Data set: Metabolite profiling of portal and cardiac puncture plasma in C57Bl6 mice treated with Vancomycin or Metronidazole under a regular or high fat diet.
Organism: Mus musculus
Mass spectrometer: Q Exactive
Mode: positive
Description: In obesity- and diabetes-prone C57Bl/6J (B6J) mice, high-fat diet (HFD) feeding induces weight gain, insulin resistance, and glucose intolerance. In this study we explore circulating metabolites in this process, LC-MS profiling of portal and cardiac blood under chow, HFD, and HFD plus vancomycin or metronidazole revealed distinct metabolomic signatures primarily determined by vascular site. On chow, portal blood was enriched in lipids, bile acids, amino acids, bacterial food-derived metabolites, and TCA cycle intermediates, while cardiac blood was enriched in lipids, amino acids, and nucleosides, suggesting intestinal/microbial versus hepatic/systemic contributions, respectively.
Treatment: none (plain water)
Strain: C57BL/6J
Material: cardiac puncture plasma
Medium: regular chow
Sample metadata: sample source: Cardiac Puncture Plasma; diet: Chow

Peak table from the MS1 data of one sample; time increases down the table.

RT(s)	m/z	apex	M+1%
642	240.179	2.3e5	-
645	118.086	2.4e5	-
645	167.012	9.2e5	-
648	118.086	2.5e5	-
650	125.985	9.4e5	-
650	167.012	8.9e5	-
651	171.148	6.2e5	-
652	79.021	3.0e6	-
652	102.127	2.5e6	-
653	118.085	2.4e5	-
653	102.127	2.6e6	-
653	125.985	9.3e5	-
653	167.012	9.0e5	-
655	125.985	9.4e5	-
655	118.085	2.2e5	8
655	79.021	3.0e6	-
656	246.179	1.7e6	-
656	123.593	5.0e5	-
657	167.012	9.1e5	-
660	205.153	4.4e5	10
660	167.012	7.6e5	-
661	102.127	2.5e6	-
661	125.985	9.4e5	-
662	118.085	2.1e5	-
665	102.127	2.6e6	-
666	242.640	2.0e6	4
667	243.142	5.2e5	-
667	102.127	2.6e6	-
668	132.101	2.2e5	9
669	79.021	2.8e6	-
670	167.012	8.1e5	-
670	171.148	6.0e5	-
671	102.127	2.6e6	-
672	118.085	2.1e5	9
673	129.101	3.2e5	-
675	79.021	2.9e6	-
676	167.012	8.1e5	-
676	129.101	7.7e5	6
678	75.099	4.6e5	2
680	130.085	2.9e5	-
681	184.072	1.0e6	-
681	167.012	7.9e5	-
681	163.132	7.2e5	-
681	214.646	4.0e5	29
681	190.156	1.9e5	-
682	130.086	3.2e5	7
683	79.021	3.0e6	-
684	167.012	7.8e5	-
685	102.127	2.6e6	-
686	171.148	6.0e5	-
692	102.127	2.3e6	-
692	357.247	1.2e6	18
693	79.021	3.0e6	-
694	118.064	1.9e5	-
694	79.021	2.8e6	-
695	84.959	2.1e5	-
696	79.021	2.8e6	-
697	79.021	3.0e6	-
697	144.981	2.5e5	-
699	79.021	3.0e6	-
699	146.164	1.9e6	0
699	167.012	7.8e5	-
699	135.101	2.2e5	-
702	102.127	2.6e6	-
703	171.148	6.0e5	-
705	79.021	2.9e6	-
706	103.130	1.9e5	-
707	185.127	5.3e5	3
708	369.247	2.1e5	-
708	167.012	7.2e5	-
708	79.021	2.9e6	-
711	125.985	8.6e5	-
714	102.127	2.4e6	-
714	167.012	7.5e5	-
715	75.099	4.4e5	2
716	79.021	2.7e6	-
717	171.148	5.7e5	-
720	167.012	7.0e5	-
720	79.021	3.0e6	-
720	102.127	2.5e6	-
720	125.985	8.5e5	-
722	75.099	4.3e5	-
723	79.021	3.0e6	-
724	125.985	8.4e5	-
724	167.012	7.0e5	-
726	79.021	3.0e6	-
726	102.127	2.6e6	-
726	167.012	7.2e5	-
727	75.099	4.5e5	-
728	79.021	2.9e6	-
731	163.132	7.1e5	-
731	171.148	5.8e5	-
734	79.021	3.0e6	-
734	102.127	2.5e6	-
734	171.148	5.7e5	-
739	167.012	7.2e5	-
739	102.127	2.5e6	-
739	163.132	7.3e5	-
739	125.985	8.2e5	-
739	79.021	2.9e6	-
740	167.012	7.2e5	-
742	79.021	2.9e6	-
742	125.985	7.8e5	-
742	167.012	6.7e5	-
744	102.127	2.4e6	-
745	125.985	8.0e5	-
746	125.985	8.4e5	-
746	79.021	3.0e6	-
746	102.127	2.5e6	-
747	135.101	2.4e5	-
747	167.012	7.0e5	-
747	171.148	5.9e5	-
750	135.101	2.3e5	-
750	167.012	7.4e5	-
750	171.148	5.6e5	-
750	75.099	4.2e5	-
750	144.981	3.2e5	-
751	167.012	6.3e5	-
752	79.021	2.8e6	-
752	79.021	2.7e6	-
753	102.127	2.5e6	-
756	79.021	2.9e6	-
757	167.012	6.9e5	-
758	79.021	2.6e6	-
758	75.099	4.4e5	-
760	79.021	2.9e6	-
760	135.101	2.3e5	-
761	102.127	2.5e6	-
761	163.132	6.8e5	-
761	75.099	4.4e5	-
761	125.985	8.0e5	-
761	171.148	5.6e5	-
762	75.099	4.1e5	-
764	79.021	2.9e6	-
765	167.012	6.7e5	-
765	159.968	2.7e5	-
766	171.148	5.6e5	-
769	128.070	1.9e5	-
769	102.127	2.4e6	-
770	171.148	5.1e5	-
770	102.127	2.4e6	-
771	125.985	8.6e5	-
771	167.012	7.6e5	-
771	102.127	2.4e6	-
774	102.127	2.4e6	-
774	135.101	2.3e5	-
775	125.985	7.4e5	-
775	279.684	3.4e5	36
776	102.127	2.3e6	-
776	132.101	1.9e5	-
777	167.012	6.1e5	-
778	79.021	2.8e6	-
781	171.148	5.9e5	-
781	144.981	3.1e5	-
782	79.021	2.8e6	-
782	102.127	2.5e6	-
784	79.021	2.7e6	-
786	135.101	2.3e5	10
786	125.985	7.6e5	-
787	79.021	2.7e6	-
788	167.012	6.8e5	-
791	79.021	2.7e6	-
791	102.127	2.4e6	-
791	135.101	2.3e5	-
792	79.021	2.7e6	-
793	171.148	5.7e5	-
793	126.054	2.2e5	-
797	125.985	7.1e5	-
798	79.021	2.6e6	-
798	171.148	5.4e5	-
800	102.127	2.3e6	-
800	151.625	4.1e5	-
800	125.985	7.6e5	5
800	171.148	5.4e5	-
800	167.012	6.5e5	-
800	144.981	3.5e5	-
801	79.021	2.6e6	-
802	79.021	2.3e6	-
803	79.021	2.5e6	-
805	79.021	2.5e6	-
807	79.021	2.5e6	-
807	79.021	2.5e6	-
808	102.127	2.4e6	-
808	171.148	5.8e5	-
809	79.021	2.6e6	-
809	102.127	2.3e6	-
810	163.132	7.6e5	-
811	171.148	5.5e5	-
812	79.021	2.5e6	-
812	102.127	2.4e6	-
813	79.021	2.4e6	-
816	171.148	5.3e5	-
817	171.148	5.1e5	-
817	135.101	2.6e5	-
818	146.164	8.4e5	-
820	102.127	2.4e6	-
820	128.070	1.9e5	-
821	79.021	2.4e6	-
822	167.012	5.8e5	-
822	79.021	2.3e6	-
823	167.012	6.4e5	-
824	79.021	2.4e6	-
824	171.148	5.5e5	-
824	125.985	7.1e5	-
825	102.127	2.4e6	-
825	167.012	6.5e5	-
828	129.101	2.4e5	-
829	171.148	5.5e5	-
830	75.100	3.7e5	-
830	129.101	3.4e5	-
830	79.021	2.4e6	-
830	102.127	2.2e6	-
832	79.021	2.5e6	-
832	167.012	6.3e5	-
832	129.101	2.6e5	-
833	102.127	2.3e6	-
833	125.985	7.2e5	-
835	79.021	2.2e6	-
841	167.012	6.7e5	-
846	125.985	7.4e5	-
846	102.127	2.3e6	-
847	79.021	2.2e6	-
850	167.012	6.5e5	-
851	128.070	1.9e5	-
851	171.148	5.5e5	-
857	171.148	5.6e5	-
859	102.127	2.5e6	-
859	79.021	2.3e6	-
859	135.101	2.4e5	-
860	79.021	2.1e6	-
862	125.985	7.5e5	-
867	135.101	2.2e5	-
868	102.127	2.3e6	-
868	125.985	7.1e5	-
869	102.127	2.3e6	-
869	79.021	2.2e6	-
872	182.984	1.4e6	-
872	167.012	6.6e5	-
872	102.127	2.4e6	-
872	79.021	2.2e6	-
872	125.985	7.7e5	-
872	171.148	5.4e5	-
878	102.127	2.3e6	-
880	135.101	2.3e5	-
881	79.021	2.3e6	-
881	167.012	6.2e5	-
882	102.127	2.4e6	-
882	146.164	5.4e5	-
884	167.012	6.1e5	-
885	102.127	2.2e6	-
886	171.148	5.3e5	-
887	102.127	2.3e6	-
888	167.012	6.2e5	-
891	171.148	5.1e5	-
892	102.127	2.3e6	-
892	79.021	2.1e6	-
892	135.101	2.2e5	12
895	102.127	2.3e6	-
895	171.148	5.4e5	-
896	79.021	2.1e6	-
896	75.099	4.2e5	-
898	102.127	2.3e6	-
898	167.012	6.3e5	-
898	75.099	3.9e5	-
900	75.100	3.5e5	-
910	171.148	5.2e5	-
911	79.021	2.1e6	-
911	144.981	3.6e5	-
913	102.127	2.1e6	-
913	79.021	1.8e6	-
914	102.127	2.2e6	-
915	206.151	5.7e5	24
918	171.148	5.3e5	-
920	167.012	6.3e5	-
921	125.985	8.0e5	-
921	171.148	5.2e5	-
923	167.012	5.9e5	-
923	102.127	2.4e6	-
923	75.099	4.2e5	-
925	135.101	2.5e5	-
929	102.127	2.3e6	-
932	79.021	2.1e6	-
933	259.145	1.9e5	-
936	171.148	5.3e5	-
937	167.012	6.3e5	-
937	102.127	2.3e6	-
940	79.021	1.9e6	-
942	171.148	5.4e5	-
943	167.012	6.0e5	-
944	79.021	1.9e6	-
946	102.127	2.4e6	-
946	125.985	7.3e5	-
946	171.148	5.4e5	-
947	143.153	2.1e5	-
948	125.985	6.6e5	-
950	102.127	2.4e6	-
950	171.148	5.2e5	-
953	144.981	3.5e5	-
953	125.985	7.1e5	-
955	125.985	6.7e5	-
958	102.127	2.2e6	-
958	79.021	1.8e6	-
